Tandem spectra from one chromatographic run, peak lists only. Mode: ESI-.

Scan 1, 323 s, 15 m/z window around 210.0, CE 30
Vs (above 50% of base peak)	142.9237 / 144.0079 / 180.9650
S (20-50%)	116.9271 / 160.9345 / 178.9099 / 181.9654 / 197.9908 / 207.0120
M (5-20%)	57.0330 / 59.0123 / 97.0642 / 115.9193 / 120.9606 / 134.9591 / 141.9273 / 151.0024 / 152.9695 / 158.0109 / 159.0073 / 171.0187 / 171.1009 / 172.0022 / 177.9020 / 182.9621 / 182.9779 / 204.0294 / 207.1384

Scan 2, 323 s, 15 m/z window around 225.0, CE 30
Vs (above 50% of base peak)	167.1430 / 211.1332
S (20-50%)	223.0278
M (5-20%)	142.9237 / 166.9844 / 168.1462 / 177.9021 / 180.9662 / 194.9808 / 196.9428 / 198.9381 / 212.1363 / 218.0298 / 219.0264 / 219.1747
W (below 5%)	115.9193 / 130.9822 / 183.1382 / 196.9934 / 224.0280 / 225.1857

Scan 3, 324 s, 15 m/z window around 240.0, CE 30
Vs (above 50% of base peak)	146.9599 / 174.9549
S (20-50%)	87.0074 / 118.9648 / 223.0275
M (5-20%)	57.0330 / 59.0125 / 79.9559 / 91.0204 / 97.0644 / 99.0439 / 102.0039 / 103.0000 / 116.9274 / 142.9238 / 154.9466 / 181.1586 / 194.9039 / 196.9429 / 224.0284 / 225.0245 / 225.1492 / 239.0662
W (below 5%)	73.0284 / 150.9144 / 210.9595 / 226.1534 / 233.1549

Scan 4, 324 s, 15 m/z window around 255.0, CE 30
Vs (above 50% of base peak)	255.2324
S (20-50%)	130.0159 / 131.0125
M (5-20%)	57.0331 / 59.0123 / 87.0072 / 115.9197 / 116.9269 / 129.0192 / 183.1394 / 210.9039 / 218.0309 / 251.1263 / 255.1959
W (below 5%)	61.9869 / 83.0488 / 97.0644 / 142.9234 / 146.9599 / 238.8985

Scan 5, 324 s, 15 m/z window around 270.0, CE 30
Vs (above 50% of base peak)	127.1115 / 134.0360
S (20-50%)	96.9587 / 121.0281
M (5-20%)	59.0123 / 131.0121 / 146.9601 / 147.0076 / 180.9659 / 199.1695 / 233.1533 / 265.1469 / 269.0447 / 269.2119
W (below 5%)	57.0330 / 107.0487 / 130.0159 / 138.9268 / 208.9599

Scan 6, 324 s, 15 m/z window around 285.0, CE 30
Vs (above 50% of base peak)	146.9599 / 174.9550 / 283.2638
S (20-50%)	120.9607 / 130.9821 / 148.9559 / 158.9775 / 284.2675 / 285.0400
M (5-20%)	57.0332 / 59.0124 / 87.0075 / 96.9587 / 102.9873 / 118.9648 / 121.0280 / 127.1118 / 128.1151 / 132.9803 / 134.0363 / 135.0396 / 194.9812 / 255.0294 / 279.1639 / 283.0764 / 283.2295 / 285.2085 / 285.2421

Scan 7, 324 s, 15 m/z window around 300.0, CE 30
Vs (above 50% of base peak)	146.9599 / 174.9549 / 297.2429
S (20-50%)	183.0110 / 297.1523
M (5-20%)	87.0070 / 96.9585 / 108.0204 / 118.9649 / 136.9311 / 164.9264 / 297.1850 / 298.1552 / 298.2471 / 299.2575
W (below 5%)	138.9282 / 196.9428 / 248.9236 / 277.0858 / 293.1776

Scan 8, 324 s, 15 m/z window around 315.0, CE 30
Vs (above 50% of base peak)	183.0110 / 311.1684
M (5-20%)	57.0330 / 96.9586 / 146.9601 / 174.9551 / 184.0160 / 197.0270 / 251.1269 / 311.2581 / 312.1714
W (below 5%)	61.9869 / 91.7563 / 199.1699 / 313.1057 / 313.1669

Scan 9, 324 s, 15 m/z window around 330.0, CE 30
Vs (above 50% of base peak)	183.0110 / 325.1837
S (20-50%)	326.1873
M (5-20%)	146.9599 / 184.0158 / 199.1693 / 325.2733 / 327.1845 / 327.2536 / 329.1284
W (below 5%)	57.0331 / 115.9193 / 118.9648 / 299.1166

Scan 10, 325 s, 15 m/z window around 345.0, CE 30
Vs (above 50% of base peak)	183.0111 / 339.1999
S (20-50%)	340.2045
M (5-20%)	57.0331 / 59.0124 / 71.0123 / 87.0073 / 96.9587 / 113.0596 / 121.0284 / 134.0362 / 146.9595 / 148.9560 / 180.9657 / 184.0156 / 196.9411 / 208.9588 / 238.9383 / 277.1447 / 310.9221
W (below 5%)	107.8139 / 111.0801 / 117.7772 / 126.9921 / 214.9093

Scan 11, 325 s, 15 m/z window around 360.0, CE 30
Vs (above 50% of base peak)	134.0360 / 146.9600 / 149.0596 / 196.9429 / 224.9391 / 264.9000 / 310.9246
S (20-50%)	57.0331 / 59.0126 / 73.0280 / 82.0064 / 86.7862 / 87.0072 / 96.4001 / 120.0416 / 173.0602 / 174.9552 / 180.9658 / 183.0114 / 194.9816 / 222.9398 / 236.9056 / 278.9498 / 297.2442 / 326.9033
M (5-20%)	74.5722

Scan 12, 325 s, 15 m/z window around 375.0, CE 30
Vs (above 50% of base peak)	146.9599 / 174.9550
S (20-50%)	57.0331 / 59.0124 / 87.0074 / 210.0719 / 264.9008 / 311.1701 / 373.1832
M (5-20%)	51.8334 / 74.3510 / 77.7888 / 79.0441 / 97.0642 / 99.0438 / 108.0203 / 117.4642 / 118.9651 / 141.0592 / 170.0024 / 183.0119 / 196.9432 / 215.6693 / 326.9026

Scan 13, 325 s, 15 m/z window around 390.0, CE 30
Vs (above 50% of base peak)	325.1844
S (20-50%)	57.0331 / 59.0124 / 83.0491 / 87.0072 / 91.7615 / 146.9600 / 174.9541 / 297.6881 / 329.1278 / 339.1997 / 371.2430 / 379.8068 / 387.2750
M (5-20%)	51.2113 / 56.4916 / 59.2270 / 66.2762 / 118.9646 / 134.4863 / 139.1849 / 141.6873 / 145.3740 / 153.5977

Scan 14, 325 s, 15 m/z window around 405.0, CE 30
Vs (above 50% of base peak)	80.9638 / 87.0072 / 91.7556 / 146.9599 / 259.0867 / 339.1989
S (20-50%)	55.1914 / 57.0331 / 59.0123 / 59.6512 / 59.7618 / 61.9871 / 72.3903 / 73.0282 / 75.9010 / 77.4898 / 97.0645 / 108.5641 / 128.5670 / 148.9553 / 165.0031 / 174.9550 / 229.0749 / 363.2782 / 389.2576 / 400.9662 / 403.1962

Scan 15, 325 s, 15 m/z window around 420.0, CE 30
Vs (above 50% of base peak)	121.0281 / 127.1115 / 134.0360 / 277.1446
S (20-50%)	146.9600 / 174.9550
M (5-20%)	57.0331 / 59.0123 / 73.0281 / 87.0073 / 99.9248 / 115.9191 / 121.0847 / 136.9310 / 140.2768 / 147.0078 / 164.7225 / 177.9021 / 195.9792 / 236.9048 / 249.9213 / 264.9008 / 278.1483 / 280.8958 / 308.8940 / 326.9020 / 350.3246 / 363.3261

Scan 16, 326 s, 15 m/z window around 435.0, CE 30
Vs (above 50% of base peak)	146.9598 / 174.9548
S (20-50%)	59.0123 / 91.7620 / 304.9141
M (5-20%)	57.0331 / 61.9870 / 71.4183 / 77.5161 / 87.0073 / 88.8658 / 99.9247 / 109.4666 / 113.0591 / 115.4902 / 115.9191 / 139.6587 / 142.8885 / 164.9258 / 183.3529 / 195.1391 / 196.9436 / 264.9003 / 280.8940 / 311.1697 / 340.9202 / 343.4371

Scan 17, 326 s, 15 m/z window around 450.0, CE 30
Vs (above 50% of base peak)	57.0331 / 59.0123 / 87.0073 / 146.9605 / 174.9561 / 389.2542
S (20-50%)	80.0550 / 82.8624 / 97.0638 / 99.9242 / 109.6477 / 115.9196 / 197.5595 / 280.8931 / 407.2607

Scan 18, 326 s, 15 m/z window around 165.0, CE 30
Vs (above 50% of base peak)	68.9943 / 116.9272
S (20-50%)	136.9310
M (5-20%)	102.9873 / 117.9271 / 118.9649 / 130.9823 / 132.9803 / 138.9281 / 142.9236 / 160.9344 / 163.8391
W (below 5%)	115.0751

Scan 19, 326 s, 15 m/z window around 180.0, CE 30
Vs (above 50% of base peak)	118.9649 / 146.9599
M (5-20%)	116.9271 / 154.9462 / 174.9550 / 177.0183

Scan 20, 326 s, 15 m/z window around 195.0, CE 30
Vs (above 50% of base peak)	58.9932 / 61.9870 / 99.9243 / 139.1115 / 168.9619
S (20-50%)	57.0331 / 57.9968 / 115.9192 / 143.9316 / 154.9464 / 155.1067 / 170.9360 / 177.9017 / 183.1014 / 194.9044
M (5-20%)	87.0073 / 111.0808 / 129.0543 / 135.0440 / 150.9146 / 156.9417 / 162.8374 / 169.9621 / 172.9331 / 176.8945 / 182.9774 / 190.0181 / 191.1068

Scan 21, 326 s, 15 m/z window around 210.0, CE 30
Vs (above 50% of base peak)	144.0079 / 180.9649
S (20-50%)	116.9273 / 142.9237 / 160.9337 / 178.9100 / 181.9655 / 197.9913 / 204.0290 / 207.0113
M (5-20%)	57.0331 / 59.0122 / 97.0644 / 115.9192 / 120.9604 / 131.0129 / 134.9593 / 141.9273 / 151.0023 / 152.9702 / 158.0109 / 159.0071 / 162.9541 / 168.9620 / 182.9622 / 182.9777 / 207.1379 / 208.9599

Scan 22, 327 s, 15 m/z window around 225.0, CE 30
Vs (above 50% of base peak)	167.1430 / 211.1330
M (5-20%)	57.0330 / 130.9820 / 132.9802 / 142.9237 / 146.9600 / 166.9852 / 168.1464 / 177.9016 / 180.9649 / 194.9808 / 196.9423 / 198.9379 / 212.1361 / 218.0304 / 219.0265 / 223.0274 / 225.1852
W (below 5%)	165.1273 / 183.1379 / 219.1743

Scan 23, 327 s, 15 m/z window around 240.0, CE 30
Vs (above 50% of base peak)	146.9598 / 174.9548
S (20-50%)	87.0073
M (5-20%)	57.0331 / 58.9932 / 59.0124 / 79.9559 / 103.0002 / 116.9271 / 118.9651 / 142.9239 / 154.9466 / 181.1591 / 194.9261 / 196.9428 / 210.9584 / 223.0273 / 225.1487 / 239.0678 / 239.2013
W (below 5%)	73.0279 / 102.0036 / 141.9273 / 150.9144 / 164.9260 / 197.1542 / 233.0417 / 236.9860

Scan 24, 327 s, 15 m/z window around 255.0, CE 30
Vs (above 50% of base peak)	255.2325
S (20-50%)	130.0159 / 131.0122
M (5-20%)	57.0330 / 59.0123 / 87.0070 / 97.0646 / 115.9193 / 116.9270 / 129.0196 / 210.9045 / 213.0076 / 218.0299 / 251.1256 / 255.1965
W (below 5%)	61.9866 / 73.0280 / 146.9600 / 217.0332 / 238.8997 / 250.1449

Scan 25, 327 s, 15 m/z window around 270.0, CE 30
Vs (above 50% of base peak)	127.1115 / 134.0360
S (20-50%)	121.0281
M (5-20%)	59.0123 / 96.9586 / 131.0120 / 147.0074 / 180.9643 / 199.1691 / 233.1547 / 265.1465 / 269.0457 / 269.2125
W (below 5%)	135.0435 / 138.9270 / 146.9603

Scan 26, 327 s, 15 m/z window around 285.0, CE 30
Vs (above 50% of base peak)	146.9599 / 283.2635
S (20-50%)	130.9823 / 174.9546 / 285.0393
M (5-20%)	59.0123 / 73.0277 / 87.0073 / 96.9586 / 118.9649 / 120.9607 / 132.9803 / 133.0283 / 134.0358 / 135.0391 / 136.9310 / 148.9556 / 158.9775 / 196.9431 / 255.0307 / 278.1486 / 281.2485 / 283.0763 / 283.2312 / 284.2678 / 285.0892 / 285.2091 / 285.2424

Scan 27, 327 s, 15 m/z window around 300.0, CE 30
Vs (above 50% of base peak)	146.9599 / 174.9551 / 297.2429 / 299.2588
S (20-50%)	183.0108 / 297.1526
M (5-20%)	57.0330 / 87.0072 / 96.9585 / 118.9650 / 136.9311 / 164.9263 / 166.9230 / 298.1554 / 298.2466 / 300.2624
W (below 5%)	108.0200 / 196.9440 / 295.2272

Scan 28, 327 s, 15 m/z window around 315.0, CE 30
Vs (above 50% of base peak)	183.0110 / 311.1682
S (20-50%)	312.1720
M (5-20%)	57.0331 / 87.0072 / 96.9585 / 146.9599 / 174.9549 / 184.0167 / 251.1246 / 313.1653
W (below 5%)	59.0122 / 99.0435 / 199.1691 / 311.2585 / 313.1035

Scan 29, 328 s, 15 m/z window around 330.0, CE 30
Vs (above 50% of base peak)	183.0110 / 325.1841
S (20-50%)	326.1877
M (5-20%)	87.0073 / 184.0152 / 327.1827 / 329.1288
W (below 5%)	57.0330 / 327.2525

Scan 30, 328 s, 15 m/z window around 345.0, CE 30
Vs (above 50% of base peak)	183.0109 / 339.1995
S (20-50%)	340.2037
M (5-20%)	57.0333 / 87.0074 / 96.9587 / 113.0594 / 120.9606 / 127.1118 / 134.0361 / 145.6546 / 146.9602 / 148.9559 / 180.9655 / 184.0177 / 186.9136 / 196.9436 / 214.9096 / 277.1447 / 310.9239 / 341.1440 / 341.2004
W (below 5%)	53.3576 / 61.9865 / 154.8522 / 186.8231 / 213.4866 / 216.0913

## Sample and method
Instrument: Thermo Q Exactive Orbitrap
Material: small molecule standard mixes
Method: negative ion mode, C18 reversed phase
Run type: standard
This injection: sample source: standards (STD); chromatography: Reversed phase; Thermo Hypersil GOLD aQ C18 (100 x 2.1mm,1.9um); pulldowngroup: standards
Title: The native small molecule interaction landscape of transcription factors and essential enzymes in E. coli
